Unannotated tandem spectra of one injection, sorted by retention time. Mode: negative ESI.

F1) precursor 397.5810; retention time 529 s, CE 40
ProductMz;rel. int.
229.2072;100.0
227.2012;72.0
228.2045;53.0
96.9589;4.2

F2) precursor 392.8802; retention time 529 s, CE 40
ProductMz;rel. int.
225.1853;100.0
78.9578;7.5
110.9841;6.2
167.0106;4.7

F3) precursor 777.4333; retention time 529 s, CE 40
ProductMz;rel. int.
152.9947;100.0
381.2043;71.4
78.9577;56.5
227.2010;28.4
395.2198;13.0
96.9683;5.3

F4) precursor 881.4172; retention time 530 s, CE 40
ProductMz;rel. int.
227.2010;100.0
395.2197;33.6
463.2082;10.7
813.4304;8.6
78.9577;5.8

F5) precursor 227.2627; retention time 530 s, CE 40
ProductMz;rel. int.
217.8878;100.0

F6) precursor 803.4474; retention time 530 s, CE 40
ProductMz;rel. int.
152.9947;100.0
407.2197;51.0
78.9578;46.2
227.2012;24.9
395.2187;13.0
96.9684;5.5
112.9839;5.0

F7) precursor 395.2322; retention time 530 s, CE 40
ProductMz;rel. int.
227.2014;100.0

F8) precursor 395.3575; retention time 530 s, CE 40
ProductMz;rel. int.
227.2014;100.0
228.2045;6.6

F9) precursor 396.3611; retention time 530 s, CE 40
ProductMz;rel. int.
228.2048;100.0
227.2011;34.0

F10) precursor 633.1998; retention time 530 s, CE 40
ProductMz;rel. int.
78.9578;100.0
307.9987;66.1
351.9886;37.7
233.9621;27.2
217.9106;19.8
208.9298;13.4
194.9147;11.9
326.0101;11.6
152.9950;11.5
217.9381;11.2
290.9968;10.0
250.9647;10.0
152.9035;9.1
267.2348;9.0
517.2282;8.9
249.9574;6.3
309.0010;5.1
277.9899;4.6
545.2233;4.2

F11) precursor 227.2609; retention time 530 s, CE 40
ProductMz;rel. int.
227.2013;100.0
227.1456;0.8
227.2433;0.8
227.2534;0.8
227.1386;0.7
227.2755;0.5

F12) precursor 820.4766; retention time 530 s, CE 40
ProductMz;rel. int.
227.2011;100.0
424.2462;44.4
395.2192;19.2
78.9578;7.3
196.0387;5.8
694.5941;5.4
495.8316;4.2

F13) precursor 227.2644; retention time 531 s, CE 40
ProductMz;rel. int.
217.6308;100.0
56.7990;58.3

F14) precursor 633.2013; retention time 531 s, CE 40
ProductMz;rel. int.
78.9578;100.0
307.9984;85.4
351.9882;38.9
233.9620;25.2
208.9301;14.4
152.9944;12.2
577.2089;11.7
220.8702;11.4
326.0091;10.7
290.9966;10.6
194.9143;9.9
267.2331;9.9
517.2247;9.5
250.9652;7.5
249.9574;7.3
152.9033;6.1
168.8987;4.2

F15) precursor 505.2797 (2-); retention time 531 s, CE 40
ProductMz;rel. int.
267.2320;100.0
253.2164;98.0
218.1449;87.8
152.9945;73.5
505.2831;69.9
78.9581;30.2
227.2013;24.3
757.3439;11.6
743.3284;11.3
309.2466;10.1
340.9817;9.7
149.4696;8.6
568.9601;8.6
416.2059;8.4
84.0050;8.2
98.3351;7.8

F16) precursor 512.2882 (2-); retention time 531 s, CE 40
ProductMz;rel. int.
267.2327;100.0
512.2888;45.1
152.9946;43.4
78.9577;22.2
253.2181;11.0
757.3489;9.7
268.2367;9.1
196.0371;6.1
694.4086;5.9
303.4601;5.5
603.3459;5.4

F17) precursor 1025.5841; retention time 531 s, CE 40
ProductMz;rel. int.
152.9946;100.0
78.9577;76.6
267.2327;46.3
1025.5859;33.6
560.2983;29.0
96.9685;7.1
268.2358;5.8

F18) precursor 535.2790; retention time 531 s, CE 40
ProductMz;rel. int.
152.9947;100.0
227.2010;92.2
535.2792;69.7
78.9578;62.3
116.9273;45.6
307.0703;21.3
267.2330;12.7
381.2053;12.6
253.2167;9.9
96.9684;6.6
61.9873;6.1
228.2056;5.8

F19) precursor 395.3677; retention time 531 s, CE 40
ProductMz;rel. int.
227.2013;100.0
228.2043;6.3

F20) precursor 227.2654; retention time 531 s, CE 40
ProductMz;rel. int.
227.2013;100.0
227.1480;1.2
227.2692;1.0
227.1592;0.6

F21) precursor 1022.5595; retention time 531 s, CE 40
ProductMz;rel. int.
267.2326;100.0
626.3314;79.2
217.9148;21.7
152.9948;19.4
78.9577;16.1
464.2764;11.1
196.0363;6.4
122.0000;4.7
214.0470;4.2

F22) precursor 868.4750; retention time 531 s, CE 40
ProductMz;rel. int.
253.2169;100.0
450.2618;69.8
227.2009;68.8
395.2197;31.8
78.9577;16.5
196.0374;7.9
868.4839;7.7

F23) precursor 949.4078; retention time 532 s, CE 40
ProductMz;rel. int.
227.2010;100.0
395.2198;35.4
463.2065;21.7
813.4298;5.7
78.9579;4.4

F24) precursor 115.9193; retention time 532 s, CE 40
ProductMz;rel. int.
115.9197;100.0
99.9246;30.3
100.9245;1.4

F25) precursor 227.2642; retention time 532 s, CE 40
ProductMz;rel. int.
218.2715;100.0
56.7990;56.0

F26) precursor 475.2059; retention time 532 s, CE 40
ProductMz;rel. int.
152.9947;100.0
78.9577;47.3
407.2199;41.7
279.2324;22.0
96.9683;6.7
219.0533;6.4
219.0738;4.6
171.0055;4.6
219.0335;4.4
239.2000;4.0

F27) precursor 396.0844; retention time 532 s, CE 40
ProductMz;rel. int.
228.2047;100.0
227.2011;36.5
78.9577;4.9

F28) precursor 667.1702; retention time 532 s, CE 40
ProductMz;rel. int.
227.2009;100.0
463.2072;37.4
112.9843;27.5
395.2200;19.3
78.9580;4.8
227.1752;4.5

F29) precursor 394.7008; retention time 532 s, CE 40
ProductMz;rel. int.
227.2012;100.0

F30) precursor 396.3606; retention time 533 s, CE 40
ProductMz;rel. int.
228.2048;100.0
227.2011;32.5

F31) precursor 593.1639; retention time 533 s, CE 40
ProductMz;rel. int.
78.9577;100.0
152.9947;92.6
479.1709;86.0
167.0099;44.4
164.9263;30.7
347.1308;29.5
547.1663;23.8
174.9550;20.6
296.9686;19.4
407.2210;19.3
268.9752;18.8
146.9609;18.1
357.1600;16.6
110.9839;15.1
221.7879;14.4
217.7752;13.9
221.8086;13.5
227.2017;13.1
267.2332;10.9
194.9371;10.8
250.9659;9.3
336.9618;8.8
253.2173;8.4
304.9371;8.3
450.1345;8.1
297.0238;7.5
373.9992;7.3
217.8054;6.8
215.1500;6.6
87.9332;6.2
171.1110;5.9

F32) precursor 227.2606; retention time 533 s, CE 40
ProductMz;rel. int.
56.7990;100.0
227.2566;97.0
221.7863;53.2

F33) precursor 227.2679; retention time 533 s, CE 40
ProductMz;rel. int.
221.7759;100.0

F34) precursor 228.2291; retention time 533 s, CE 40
ProductMz;rel. int.
57.0499;100.0
57.0534;46.9

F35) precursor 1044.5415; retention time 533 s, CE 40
ProductMz;rel. int.
267.2326;100.0
626.3312;79.0
152.9946;27.4
78.9577;25.7
227.2004;13.6
464.2758;13.5
196.0374;9.1
122.0002;8.0
627.3319;6.2
268.2361;5.3
395.2203;5.0
268.0595;4.6

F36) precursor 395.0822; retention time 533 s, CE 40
ProductMz;rel. int.
227.2014;100.0

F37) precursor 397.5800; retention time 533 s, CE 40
ProductMz;rel. int.
229.2072;100.0
227.2012;74.8
228.2045;52.7

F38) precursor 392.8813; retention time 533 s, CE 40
ProductMz;rel. int.
225.1853;100.0
217.9077;22.0
167.0107;5.2
110.9838;4.7
78.9576;4.5
185.0209;4.5
325.1815;4.3

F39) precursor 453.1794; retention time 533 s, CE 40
ProductMz;rel. int.
227.2010;100.0
112.9843;80.0
453.1807;30.5
248.9601;28.2
395.2201;22.8
228.2051;14.1
180.9728;13.5
254.2182;9.7
78.9577;9.6
256.2275;8.5
255.2227;6.3
152.9944;5.5

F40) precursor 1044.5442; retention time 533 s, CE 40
ProductMz;rel. int.
267.2326;100.0
626.3312;81.1
152.9947;26.7
78.9577;24.7
464.2768;13.9
227.2009;13.7
218.0868;12.8
196.0370;7.1
627.3330;7.0
122.0002;5.6
268.2344;5.5
268.0601;5.1
395.2212;4.3

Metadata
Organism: Edwardsiella tarda
MS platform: Agilent 6470A
Time: 5 h
Medium: M9 minimal medium
Treatment: control (no arginine)
Material: Bacterial cells
Strain: ATCC 15947
Run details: chromatography: Normal phase; Agilent ZORBAX Eclipse Plus C18 (100 x 2.1 mm, 3.5 µm)
Title: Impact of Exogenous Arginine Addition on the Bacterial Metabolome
